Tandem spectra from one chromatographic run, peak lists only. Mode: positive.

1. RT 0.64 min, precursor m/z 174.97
strong (>30%): 174.97 156.96 138.95 124.97
medium (5-30%): 140.95 81.67 134.97 160.97 134.48 156.67

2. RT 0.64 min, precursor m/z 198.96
strong (>30%): 138.95 174.97 156.96 158.97
medium (5-30%): 176.98 195.00 85.97 114.16 116.93 140.96

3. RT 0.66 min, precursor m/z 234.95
strong (>30%): 234.95 198.93 168.93 186.93 216.94 172.79 177.92 180.45 223.45 205.96

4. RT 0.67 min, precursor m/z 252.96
strong (>30%): 234.95 216.94
medium (5-30%): 198.93 208.93 217.94 183.91 220.89 182.90 224.70 138.96

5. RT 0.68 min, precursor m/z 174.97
strong (>30%): 156.97 174.97 142.98 138.95 139.97 166.95 146.97 127.94 100.95 106.96

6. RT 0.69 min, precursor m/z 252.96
strong (>30%): 234.95 198.93 180.92 252.96 236.95 216.93
medium (5-30%): 216.97 175.00 199.93 231.04

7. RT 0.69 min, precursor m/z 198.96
strong (>30%): 174.98 156.97 138.95 195.00 120.95 148.08 107.00 140.96 116.93 131.97

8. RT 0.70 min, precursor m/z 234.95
strong (>30%): 234.95 198.93 180.92 216.94 208.93 218.94
medium (5-30%): 148.57 135.48 120.96 133.98

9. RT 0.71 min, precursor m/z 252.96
strong (>30%): 234.95 198.93 216.94 180.92 236.95 252.94
medium (5-30%): 200.92 203.38 141.07 235.95

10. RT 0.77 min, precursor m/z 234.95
strong (>30%): 234.95 198.93 200.93 208.93 138.96 177.92 188.97 216.94 123.00 176.90

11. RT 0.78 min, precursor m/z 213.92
strong (>30%): 142.98 134.98 152.95 134.48 134.95 116.93 124.97 88.96 97.96 105.70

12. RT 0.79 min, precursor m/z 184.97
strong (>30%): 133.98 97.96 138.96 125.47 145.95 134.98 134.95 88.95 137.45 106.96

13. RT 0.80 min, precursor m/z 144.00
strong (>30%): 133.98 124.97 98.46 106.96 134.48 103.45 116.93 59.44 134.94 134.96

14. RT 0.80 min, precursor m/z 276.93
strong (>30%): 198.93 116.93 153.95 188.97 162.94 97.32 239.90 217.94 245.92 234.96

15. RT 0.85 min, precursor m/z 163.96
strong (>30%): 124.97 97.96 142.99 127.94 126.47 128.97 133.98 145.96 141.94 88.95

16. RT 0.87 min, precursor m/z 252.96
strong (>30%): 234.95 198.93 216.94 252.95 236.94 230.93 189.93 174.99
medium (5-30%): 194.91 199.94

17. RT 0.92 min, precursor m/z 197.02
strong (>30%): 174.97 138.96 122.95 156.96 152.95 120.96 73.17 135.94 168.99 148.97

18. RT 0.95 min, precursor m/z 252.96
strong (>30%): 234.95 198.93
medium (5-30%): 132.90 216.94 252.98 199.92 235.95 236.95 240.44 172.95

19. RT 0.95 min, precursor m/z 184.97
strong (>30%): 133.98 124.97 134.98 142.98
medium (5-30%): 136.95 163.96 154.96 137.45 97.96 106.96

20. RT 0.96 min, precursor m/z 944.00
strong (>30%): 943.99 395.99 874.50
medium (5-30%): 719.73 332.76 904.90 730.68 885.78 682.73 755.26

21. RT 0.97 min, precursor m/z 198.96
strong (>30%): 174.97 156.96 122.95 158.96 168.96 45.70 138.95 116.98
medium (5-30%): 138.81 132.12

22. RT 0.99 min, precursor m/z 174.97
strong (>30%): 138.95 174.97 156.96 84.72 141.94 168.93
medium (5-30%): 134.94 121.94 128.99 122.95

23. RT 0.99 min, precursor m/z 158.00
strong (>30%): 133.98 115.97 107.46 120.94 134.98 129.98 97.96 106.96 116.47 138.07

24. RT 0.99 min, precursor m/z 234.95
strong (>30%): 234.95 198.92 200.92 216.94 140.99 163.13 160.91 182.98 138.97 146.91

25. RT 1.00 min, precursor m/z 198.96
strong (>30%): 174.98 176.98 120.96 170.96 134.94 138.96 156.96 158.97 61.09 168.97

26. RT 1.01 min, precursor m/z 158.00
strong (>30%): 142.98 133.98 97.96 124.97 106.96 88.95 63.34 115.97 125.00 134.48

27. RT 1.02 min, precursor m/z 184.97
strong (>30%): 124.98 133.98 142.98 106.96 135.98
medium (5-30%): 97.96 134.48 124.08 140.96 174.99

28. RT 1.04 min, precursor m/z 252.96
strong (>30%): 234.95 198.93 216.93
medium (5-30%): 236.95 180.92 221.94 252.96 137.95 148.43 173.93

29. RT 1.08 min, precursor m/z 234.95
strong (>30%): 234.95 198.93 168.92 208.92 200.93
medium (5-30%): 178.92 209.93 216.94 116.23 155.81

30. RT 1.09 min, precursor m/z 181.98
strong (>30%): 133.99 134.94 106.96 52.09 172.96 80.16 115.97
medium (5-30%): 104.98 175.98 124.97

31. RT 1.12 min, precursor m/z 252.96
strong (>30%): 198.93 234.95 216.94 252.96 199.93 180.92
medium (5-30%): 138.96 200.93 210.91 249.95

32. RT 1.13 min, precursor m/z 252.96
strong (>30%): 234.95 216.94 198.93 236.94
medium (5-30%): 218.93 200.93 144.91 183.91 199.93 208.92

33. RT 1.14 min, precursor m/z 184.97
strong (>30%): 133.98 124.98 142.99 88.95 116.93
medium (5-30%): 104.96 134.48 115.97 64.35 97.96

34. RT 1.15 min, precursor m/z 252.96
strong (>30%): 234.95 216.93 198.93 180.92
medium (5-30%): 235.95 252.94 236.95 190.95 230.93 99.00

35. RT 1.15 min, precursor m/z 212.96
strong (>30%): 124.97 142.98 133.98 154.96 163.96 174.98 111.96
medium (5-30%): 172.97 106.96 89.45

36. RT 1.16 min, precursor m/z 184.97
strong (>30%): 133.98 120.94 116.93 163.97 49.32 134.48 97.95 114.98 107.96 115.97

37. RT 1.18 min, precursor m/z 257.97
strong (>30%): 252.95 234.95 216.93 190.94 218.92 158.95 233.95 199.91 211.62 243.92

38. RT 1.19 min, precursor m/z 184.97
strong (>30%): 133.98 106.96 97.96 115.97 163.96 142.99 156.97 88.95 98.46 51.09

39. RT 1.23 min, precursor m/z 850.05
strong (>30%): 808.00 675.98 234.44 165.94 245.95 523.96 134.99 543.96 236.96 710.76

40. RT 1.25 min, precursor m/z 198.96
strong (>30%): 174.97 138.96 156.97 158.96
medium (5-30%): 141.99 150.96 53.85 53.44 106.63 140.14

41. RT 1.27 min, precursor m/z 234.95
strong (>30%): 198.93 216.93 234.95
medium (5-30%): 192.96 169.93 178.92 220.93 168.97 109.16 160.92

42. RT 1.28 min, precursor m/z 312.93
strong (>30%): 276.91 278.91 294.92 236.90 218.09 286.93 141.29 258.89 65.98 158.93

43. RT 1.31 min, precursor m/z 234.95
strong (>30%): 234.95 216.94 198.93 200.92 175.96 128.54 194.92 212.91 190.95 208.94

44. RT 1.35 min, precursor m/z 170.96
strong (>30%): 142.98 97.96 116.93 124.32 134.94 141.94 128.99 133.98 101.96 152.96

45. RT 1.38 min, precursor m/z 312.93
strong (>30%): 294.92 278.91 291.39 276.90 291.04 213.86 225.89
medium (5-30%): 258.93 105.07 263.91

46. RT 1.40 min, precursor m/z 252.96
strong (>30%): 198.93 234.95 216.94 156.97
medium (5-30%): 180.92 106.95 236.94 200.91 50.41 200.95

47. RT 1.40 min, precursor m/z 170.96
strong (>30%): 134.94 116.93 133.98 106.96 170.96 154.95 125.47 116.47 98.46
medium (5-30%): 115.97

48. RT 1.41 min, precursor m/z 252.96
strong (>30%): 234.95 216.94 198.93 236.94
medium (5-30%): 200.94 217.93 218.94 180.92 252.95 163.01

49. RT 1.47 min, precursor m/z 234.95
strong (>30%): 234.94 180.92 168.92 216.94
medium (5-30%): 113.42 231.96 186.94 124.11 128.79 171.97

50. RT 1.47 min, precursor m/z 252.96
strong (>30%): 234.95 198.93 216.94 208.93 252.95 235.96
medium (5-30%): 169.94 132.93 209.93 190.92

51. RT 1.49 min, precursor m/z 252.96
strong (>30%): 234.95 216.94 198.93
medium (5-30%): 199.93 200.93 252.96 217.94 180.92 186.91 61.08

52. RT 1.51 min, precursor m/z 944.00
strong (>30%): 943.99
medium (5-30%): 703.64 565.97 842.57 944.14 798.70 442.48 677.98 630.83 884.67

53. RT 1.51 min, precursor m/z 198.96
strong (>30%): 138.95 156.96 140.96 174.97 158.97 116.93
medium (5-30%): 176.98 132.06 122.95 139.95

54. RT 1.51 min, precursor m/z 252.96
strong (>30%): 234.95 198.93 216.94 138.96 252.95
medium (5-30%): 82.81 235.95 199.93 143.17 127.93

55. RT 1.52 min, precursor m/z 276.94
strong (>30%): 234.95 216.95 198.93 152.96 162.95 180.98
medium (5-30%): 165.67 202.96 142.96 234.91

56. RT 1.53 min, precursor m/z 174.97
strong (>30%): 174.97 138.95 156.96 120.95 88.95 135.96 91.98 152.96 125.99 133.97

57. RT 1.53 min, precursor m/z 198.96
strong (>30%): 174.97 158.97 156.96 138.96 116.05 157.96 122.95 152.96 168.93
medium (5-30%): 139.96

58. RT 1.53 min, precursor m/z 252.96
strong (>30%): 234.95 198.93 216.94 200.92 208.92 198.95 236.95
medium (5-30%): 199.93 218.90 174.98

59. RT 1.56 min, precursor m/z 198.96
strong (>30%): 174.98 138.95 140.96 176.98 156.96 106.99 121.51 46.52 168.92 120.95

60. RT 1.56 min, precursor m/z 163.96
strong (>30%): 124.98 143.48 133.98 152.95 116.47 115.97 89.96 97.96 148.02 88.96

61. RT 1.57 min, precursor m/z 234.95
strong (>30%): 234.96 198.92 180.92 216.94 54.54 104.77 230.93 164.46 108.59 191.94

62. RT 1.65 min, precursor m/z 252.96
strong (>30%): 234.95 198.93 252.96 216.94
medium (5-30%): 180.92 200.93 158.93 164.98 203.31 236.95

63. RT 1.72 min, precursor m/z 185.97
strong (>30%): 115.97 133.98 142.98 88.95 125.48 120.96
medium (5-30%): 106.96 124.97 143.49 97.96

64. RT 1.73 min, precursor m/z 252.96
strong (>30%): 216.94 208.92 234.95 236.95 198.93 180.92 252.94 186.91 239.95 200.93

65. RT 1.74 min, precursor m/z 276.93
strong (>30%): 198.93 134.94 158.93 234.95 152.96 188.89 170.96 254.92 220.88 213.05

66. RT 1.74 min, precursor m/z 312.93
strong (>30%): 258.90 276.91 294.92
medium (5-30%): 293.86 114.47 154.34 233.90 273.89 260.90 246.91

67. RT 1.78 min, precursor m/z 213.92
strong (>30%): 134.48 106.97 124.98 133.98 136.96 145.96 172.97 135.47 145.99 98.95

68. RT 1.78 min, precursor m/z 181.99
strong (>30%): 124.97 133.98 115.97 88.95 97.96 127.94
medium (5-30%): 105.07 102.96 137.71 170.96

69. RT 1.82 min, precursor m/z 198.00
strong (>30%): 174.97 156.97 138.95 116.93 156.97 140.96 158.97 150.10 139.95 130.44

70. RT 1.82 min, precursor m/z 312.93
strong (>30%): 294.92 276.90 312.93 258.90 248.88 201.45 249.90 232.20 137.98 260.90

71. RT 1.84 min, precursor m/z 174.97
strong (>30%): 156.97 139.95 138.95 158.97 164.95 158.99 134.95
medium (5-30%): 97.96 130.00 133.98

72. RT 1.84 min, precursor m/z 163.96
strong (>30%): 142.98 124.97 133.98 138.95 115.97 120.97 125.97 68.87 155.45 88.95

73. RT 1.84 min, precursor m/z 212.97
strong (>30%): 106.96 133.98 142.98 115.97 116.97 69.25 168.98 124.97 202.98 133.15

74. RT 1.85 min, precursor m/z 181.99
strong (>30%): 142.98 115.97 97.97 134.94 88.96 133.98 92.68 152.48 100.93 116.93

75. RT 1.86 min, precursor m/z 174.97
strong (>30%): 138.95 174.97 156.96 133.98
medium (5-30%): 106.96 142.98 172.97 134.94 96.47 82.07

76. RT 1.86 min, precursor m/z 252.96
strong (>30%): 234.95 198.93 216.94
medium (5-30%): 217.94 236.94 85.20 217.07 208.43 198.97 230.93

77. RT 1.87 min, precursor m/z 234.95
strong (>30%): 200.93 234.95 216.93 118.19 133.98 198.93 101.01 46.70 168.92 107.09

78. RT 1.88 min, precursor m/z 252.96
strong (>30%): 234.95 198.93 216.94 181.92
medium (5-30%): 163.97 202.95 252.95 196.96 199.93 150.91

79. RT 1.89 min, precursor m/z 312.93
strong (>30%): 294.92 276.91 258.89 260.89
medium (5-30%): 296.92 218.95 295.07 267.82 284.90 270.39

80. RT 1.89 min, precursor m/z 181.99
strong (>30%): 133.98 97.97 116.93 142.98 115.97 143.49
medium (5-30%): 134.98 63.05 124.98 94.30

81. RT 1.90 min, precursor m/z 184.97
strong (>30%): 106.97 142.99 97.96 133.98 134.98 124.97 106.02 134.48 145.95 172.97

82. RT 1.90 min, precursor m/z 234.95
strong (>30%): 234.95 216.94 208.92 198.93 132.90
medium (5-30%): 146.91 195.13 182.92 222.93 162.46

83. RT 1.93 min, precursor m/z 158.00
strong (>30%): 133.98 88.95 134.94 142.98 106.96 115.97 124.97
medium (5-30%): 97.96 101.99 148.98

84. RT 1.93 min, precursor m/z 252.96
strong (>30%): 198.93 216.94 234.95 180.91 208.93 235.94
medium (5-30%): 236.95 156.98 179.61 111.07

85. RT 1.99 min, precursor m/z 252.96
strong (>30%): 234.95 216.94 198.93
medium (5-30%): 208.92 180.92 252.95 68.00 94.58 143.30 161.41

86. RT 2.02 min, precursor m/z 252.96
strong (>30%): 234.94 198.93 236.95 180.92 216.94
medium (5-30%): 252.95 146.62 141.47 211.41 241.42

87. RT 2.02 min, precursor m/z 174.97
strong (>30%): 156.96 174.97 124.97 138.95 134.48 158.97 116.93 133.98 151.11 175.01

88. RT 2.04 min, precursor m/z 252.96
strong (>30%): 234.95 198.93 252.96 216.94 180.92
medium (5-30%): 199.96 236.89 240.95 231.43 209.20

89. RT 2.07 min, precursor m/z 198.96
strong (>30%): 174.97 138.95 62.39 109.35 120.95 81.56 154.90 180.95 135.97 152.95

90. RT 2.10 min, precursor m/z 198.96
strong (>30%): 138.95 156.96 158.97 120.95 176.98 174.97 112.93 133.98 134.94 139.96

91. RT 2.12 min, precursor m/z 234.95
strong (>30%): 234.95 198.93 168.92
medium (5-30%): 93.04 146.91 182.91 213.93 166.91 149.01 150.92

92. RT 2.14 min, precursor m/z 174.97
strong (>30%): 174.97 138.95 156.96 163.96 142.98 91.95 127.94 116.94
medium (5-30%): 124.97 88.95

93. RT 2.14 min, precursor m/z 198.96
strong (>30%): 138.96 156.97 122.95 174.97 140.96 175.97
medium (5-30%): 111.02 194.99 61.89 179.05

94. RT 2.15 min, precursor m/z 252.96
strong (>30%): 198.93 234.95 216.94 199.93 180.92 138.97 200.93 235.95 165.92 252.95

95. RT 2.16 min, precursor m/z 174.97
strong (>30%): 174.97 156.96 120.94 138.96 134.94
medium (5-30%): 158.96 60.21 83.37 59.09 168.95

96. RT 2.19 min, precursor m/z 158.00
strong (>30%): 124.97 134.94 133.98 143.49 88.96 125.02 138.96 142.98 152.96 126.98

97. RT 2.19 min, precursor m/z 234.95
strong (>30%): 234.95 216.94 198.93 89.90 168.92 60.79 200.96 213.94 159.95 174.97

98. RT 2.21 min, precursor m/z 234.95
strong (>30%): 234.95 216.94 198.93 216.94 180.92 200.93 186.93 208.93
medium (5-30%): 213.99 98.53

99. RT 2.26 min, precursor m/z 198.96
strong (>30%): 174.97 138.95 156.96 140.96 176.98
medium (5-30%): 150.96 158.97 175.00 175.97 120.96

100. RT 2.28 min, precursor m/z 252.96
strong (>30%): 234.95 198.93 216.94
medium (5-30%): 252.95 183.91 197.83 180.92 137.97 69.44 154.72

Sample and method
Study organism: Actinomyces
Mass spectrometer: maXis
Study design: Fractions of extracts from 39 marine-derived actinomycete bacterial strains were analysed by LC-MS for natural product discovery. Solvent blanks are interspersed between samples. No experimental comparison is designed.
Dataset: ICBG Stuffs Upload
Repository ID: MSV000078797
